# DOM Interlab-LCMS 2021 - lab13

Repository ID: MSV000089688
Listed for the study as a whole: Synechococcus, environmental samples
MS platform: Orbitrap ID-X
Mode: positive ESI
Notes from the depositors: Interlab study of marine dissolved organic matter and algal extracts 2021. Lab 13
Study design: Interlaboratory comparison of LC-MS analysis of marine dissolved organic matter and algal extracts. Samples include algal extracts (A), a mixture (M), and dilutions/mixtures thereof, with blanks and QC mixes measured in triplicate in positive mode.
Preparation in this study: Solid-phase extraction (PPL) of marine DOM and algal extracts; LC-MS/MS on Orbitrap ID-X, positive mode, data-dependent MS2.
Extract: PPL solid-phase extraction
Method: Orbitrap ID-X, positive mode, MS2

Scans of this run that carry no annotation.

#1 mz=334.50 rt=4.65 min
<m_z>202.32 230.38 258.40 271.38 272.43 290.46 293.44 302.44 303.43 316.47 317.43 317.46 334.46 334.50 334.53 334.57</m_z>
<int>32 250 131 27 45 48 48 34 43 27 33 30 67 696 1000 96</int>

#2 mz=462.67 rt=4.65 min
<m_z>84.13 116.19 144.21 158.24 159.22 169.22 173.54 176.27 177.27 182.26 197.24 242.34 270.36 302.42 319.47 331.41 377.46 409.56 445.61 462.64 462.67 462.71</m_z>
<int>165 257 492 110 72 22 76 1000 70 55 23 82 51 72 413 24 36 54 96 122 342 122</int>

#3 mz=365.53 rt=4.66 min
<m_z>120.20 160.26 173.54 219.37 325.46 333.44 333.47 347.47 347.50 348.45 348.49 349.49 365.50 365.53 365.57 365.61</m_z>
<int>192 104 101 73 62 135 229 143 155 92 111 98 302 1000 449 91</int>

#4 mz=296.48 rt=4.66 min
<m_z>70.13 100.21 112.19 152.26 197.29 197.32 211.32 220.31 238.34 239.34 263.35 267.36 280.40 280.43 280.47 281.38</m_z>
<int>72 58 86 85 130 53 71 55 64 58 55 56 52 92 1000 56</int>

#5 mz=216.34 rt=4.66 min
<m_z>79.13 85.11 91.14 93.16 107.16 107.19 117.19 121.18 135.21 145.21 153.24 163.24 181.27 199.29 216.34</m_z>
<int>48 29 100 359 62 66 125 36 525 42 141 393 110 1000 24</int>

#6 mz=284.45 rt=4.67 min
<m_z>59.11 87.13 89.15 103.14 117.17 131.20 133.22 161.24 183.29 207.33 210.36 267.41 284.44 284.47 284.50 284.58</m_z>
<int>256 48 197 22 1000 25 144 58 23 30 87 240 56 116 32 24</int>

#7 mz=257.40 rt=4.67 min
<m_z>70.13 72.15 81.15 84.13 86.18 98.16 137.20 139.21 146.26 179.25 197.32 225.35 240.36 257.38 257.40 257.44</m_z>
<int>52 41 22 55 77 1000 23 52 20 32 739 34 21 32 439 114</int>

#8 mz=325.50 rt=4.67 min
<m_z>74.10 86.18 124.24 125.24 155.19 175.29 203.31 245.31 251.39 259.34 266.43 293.40 307.43 308.42 308.46 310.46 325.46 325.50 325.54</m_z>
<int>17 28 32 31 13 30 50 22 290 27 177 44 28 40 26 165 97 1000 139</int>

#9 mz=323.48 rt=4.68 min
<m_z>124.23 173.54 232.33 246.36 263.40 273.39 278.41 291.42 292.37 292.41 305.42 305.45 306.44 323.44 323.48 323.52</m_z>
<int>168 59 49 52 41 86 46 154 43 44 90 144 112 247 1000 290</int>

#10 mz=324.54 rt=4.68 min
<m_z>86.18 124.24 179.30 184.32 251.39 265.38 266.43 293.40 306.44 307.43 310.46 324.43 324.47 324.48 324.50 324.54</m_z>
<int>53 525 52 101 678 50 453 126 71 74 362 50 122 59 297 1000</int>

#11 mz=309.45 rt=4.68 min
<m_z>59.11 84.13 98.16 120.20 144.21 162.24 166.25 193.24 231.34 235.29 249.37 277.34 277.39 278.38 291.42 292.41 309.45 309.49 309.53</m_z>
<int>212 128 133 1000 180 390 91 31 108 75 90 72 197 97 391 120 741 549 194</int>

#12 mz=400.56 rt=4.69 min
<m_z>111.15 127.16 145.19 155.19 173.55 187.25 231.29 255.35 259.35 273.38 287.38 305.40 319.43 337.46 347.46 365.45 365.49 366.49 383.48 383.51 400.61</m_z>
<int>262 280 130 398 293 392 130 639 340 243 279 308 387 387 497 130 1000 244 238 551 342</int>

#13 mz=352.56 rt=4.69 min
<m_z>152.18 173.54 274.38 278.45 303.43 307.43 320.43 321.43 321.46 334.46 335.46 335.49 336.48 352.49 352.52 352.56 352.60</m_z>
<int>44 42 34 27 38 30 29 128 59 34 87 74 29 144 247 1000 47</int>

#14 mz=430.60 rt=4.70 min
<m_z>173.54 273.42 289.36 317.38 317.42 331.45 335.41 335.44 349.47 363.47 367.50 377.46 377.50 381.46 395.49 395.53 413.52 413.55 430.59 430.62 430.65</m_z>
<int>352 463 122 114 281 260 145 244 378 310 300 135 624 115 365 1000 345 505 455 425 681</int>

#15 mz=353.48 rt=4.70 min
<m_z>138.19 152.18 262.37 276.36 276.40 303.43 304.42 321.43 321.46 322.41 335.46 335.49 336.44 336.48 353.48 353.52 353.56</m_z>
<int>70 141 79 78 75 69 72 305 129 68 139 132 120 162 378 1000 943</int>

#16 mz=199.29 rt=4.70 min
<m_z>55.07 74.17 79.13 81.11 85.11 91.14 93.16 107.16 107.19 117.19 119.20 121.18 125.22 135.21 145.21 153.24 163.24 181.27 199.29</m_z>
<int>65 33 209 23 74 277 789 189 164 275 36 145 33 1000 101 175 585 118 479</int>

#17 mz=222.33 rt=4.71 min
<m_z>68.12 97.12 99.14 106.17 108.19 112.08 122.22 150.24 162.25 162.29 173.54 176.28 190.27 204.34 208.30 222.33 222.37 222.41</m_z>
<int>51 18 94 53 102 28 74 191 83 53 53 46 105 104 97 255 1000 159</int>

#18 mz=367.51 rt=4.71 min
<m_z>173.54 262.37 270.44 289.41 290.39 307.43 317.43 318.41 327.40 332.44 335.46 336.44 349.49 350.47 367.51 367.55 367.59</m_z>
<int>82 88 173 122 107 100 79 95 170 97 253 101 358 244 655 1000 265</int>

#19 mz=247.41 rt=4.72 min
<m_z>56.11 58.12 74.13 84.13 86.18 146.26 173.54 186.30 187.33 201.34 229.36 229.38 247.35 247.39 247.41 247.43</m_z>
<int>121 73 754 97 757 1000 49 48 268 374 695 56 123 971 143 85</int>

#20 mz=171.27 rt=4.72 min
<m_z>55.07 55.11 72.12 79.13 81.15 89.16 91.14 93.16 95.14 107.19 111.15 111.19 125.22 135.21 153.24 171.27 171.32</m_z>
<int>32 86 125 66 179 97 82 376 121 552 68 201 467 210 1000 63 176</int>

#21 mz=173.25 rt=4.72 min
<m_z>55.11 67.12 71.12 79.13 85.15 95.14 113.17 123.17 127.20 141.19 155.22 159.22 173.25 173.27 173.29 173.54</m_z>
<int>57 601 280 156 1000 422 341 573 401 88 63 82 39 23 21 26</int>

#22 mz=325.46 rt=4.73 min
<m_z>86.18 179.30 212.30 251.39 263.44 265.38 266.40 266.43 293.40 295.42 307.47 308.42 310.46 325.46 325.50 325.54</m_z>
<int>30 25 22 256 22 21 33 181 44 22 27 33 146 80 1000 57</int>

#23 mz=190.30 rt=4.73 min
<m_z>53.01 67.08 67.12 71.12 85.15 95.14 106.07 113.17 119.91 121.15 121.21 123.17 127.20 134.23 141.19 146.85 146.86 146.87 149.12 149.17 150.10 155.22 159.22 167.15 172.26 173.25 178.86 190.24 190.29 190.31 190.35</m_z>
<int>7 7 59 32 141 55 16 78 8 17 82 146 120 45 38 12 7 6 17 182 9 80 58 12 117 127 7 25 310 147 1000</int>

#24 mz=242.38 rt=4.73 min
<m_z>80.13 88.13 93.16 95.18 105.17 108.19 122.22 123.20 126.18 140.21 150.24 168.27 182.30 210.32 242.38</m_z>
<int>79 86 43 162 20 38 1000 26 41 20 116 55 778 31 516</int>

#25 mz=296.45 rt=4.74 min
<m_z>69.10 127.16 162.26 173.55 218.33 222.37 228.35 264.38 264.42 278.38 278.41 278.45 279.41 296.41 296.45 296.48 296.52 296.55</m_z>
<int>10 10 214 18 23 50 18 28 30 20 35 40 20 37 810 1000 123 24</int>

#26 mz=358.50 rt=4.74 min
<m_z>87.13 89.15 103.14 103.18 131.20 133.22 147.21 175.27 177.29 191.28 207.33 235.35 295.47 323.43 323.49 341.52 358.56 358.65</m_z>
<int>315 676 1000 64 138 534 134 99 133 71 83 106 116 84 52 607 195 90</int>

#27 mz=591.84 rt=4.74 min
<m_z>84.13 97.12 111.15 116.19 127.16 144.21 158.24 169.22 173.54 173.55 176.27 182.26 242.34 255.35 288.39 305.44 319.47 384.02 448.64 449.64 521.85 551.47 591.84</m_z>
<int>168 59 81 234 75 541 116 60 117 241 1000 163 83 128 86 235 262 59 318 128 56 53 475</int>

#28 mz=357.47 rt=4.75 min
<m_z>87.13 89.15 103.14 128.17 131.20 133.22 147.21 173.54 175.27 295.47 323.43 339.49 340.48 341.46 341.52 357.41 357.50 357.52 357.56</m_z>
<int>227 570 1000 149 149 461 141 220 117 119 251 129 229 168 554 122 121 234 244</int>

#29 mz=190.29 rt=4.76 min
<m_z>63.01 67.12 85.15 95.14 106.07 113.17 121.15 121.21 123.17 127.20 127.85 127.86 130.14 134.23 141.19 146.84 146.85 149.12 149.17 149.21 155.22 159.22 167.15 172.26 173.25 190.24 190.29 190.31 190.35</m_z>
<int>12 34 101 36 16 53 44 80 93 72 11 10 11 42 35 9 14 37 299 26 54 30 22 207 69 49 703 202 1000</int>

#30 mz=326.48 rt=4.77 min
<m_z>80.13 85.15 88.13 99.08 175.25 192.29 206.32 207.31 233.27 234.34 252.37 266.40 280.43 308.45 326.45 326.48 326.52 326.56</m_z>
<int>58 76 315 45 85 55 79 105 28 68 68 252 57 68 60 1000 315 92</int>

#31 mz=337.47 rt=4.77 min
<m_z>177.23 255.33 259.36 260.35 263.36 273.36 277.39 287.39 305.42 305.45 319.45 319.48 320.43 320.47 337.47 337.51 337.55</m_z>
<int>26 44 65 57 50 96 84 275 351 106 192 80 101 56 1000 708 208</int>

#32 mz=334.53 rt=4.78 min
<m_z>146.26 173.54 176.32 275.38 303.43 316.44 317.46 334.46 334.53</m_z>
<int>28 24 65 34 47 155 29 44 1000</int>

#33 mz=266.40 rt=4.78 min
<m_z>188.29 216.32 230.35 234.31 248.37 252.34 266.37 266.44</m_z>
<int>46 80 52 206 1000 76 112 303</int>

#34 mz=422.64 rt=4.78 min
<m_z>70.13 169.22 177.23 345.49 377.51 381.54 387.54 390.55 391.50 391.54 404.54 404.58 405.53 405.57 406.56 422.57 422.60 422.64 422.67</m_z>
<int>19 11 20 21 22 29 23 22 28 50 21 26 49 80 23 39 195 1000 54</int>

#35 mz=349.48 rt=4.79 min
<m_z>154.20 173.54 257.35 263.36 271.38 275.37 285.37 289.40 309.45 317.43 317.46 331.46 331.49 335.46 349.49 349.52 349.56</m_z>
<int>29 91 221 141 53 82 255 91 54 216 89 94 135 167 737 1000 484</int>

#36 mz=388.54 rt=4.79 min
<m_z>86.18 199.38 285.43 286.43 293.39 307.42 321.42 325.45 335.41 335.44 335.48 353.44 353.47 354.48 371.50 373.56 388.56 388.60</m_z>
<int>156 75 77 191 80 119 64 69 36 116 74 80 202 58 107 75 238 1000</int>

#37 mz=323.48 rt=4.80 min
<m_z>246.36 263.40 273.39 274.38 291.39 291.42 292.37 292.41 305.42 305.45 306.40 306.44 323.44 323.48 323.52 323.56</m_z>
<int>87 74 77 84 100 308 87 104 246 232 93 173 764 1000 430 74</int>

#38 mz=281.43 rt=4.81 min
<m_z>103.14 117.17 176.25 221.35 222.33 231.34 231.38 232.33 249.33 249.37 250.36 263.44 264.38 281.39 281.43 281.46 281.51</m_z>
<int>67 210 149 111 139 146 325 127 169 455 337 250 138 119 1000 931 218</int>

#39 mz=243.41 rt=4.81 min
<m_z>69.14 70.13 86.18 130.22 243.35 243.41</m_z>
<int>32 210 315 1000 74 93</int>

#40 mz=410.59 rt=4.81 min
<m_z>136.21 173.54 332.44 350.47 361.50 375.48 375.52 378.49 379.49 379.53 392.52 393.51 393.55 410.55 410.59 410.62 410.66</m_z>
<int>130 253 146 130 172 237 264 161 193 215 229 355 464 401 1000 972 94</int>
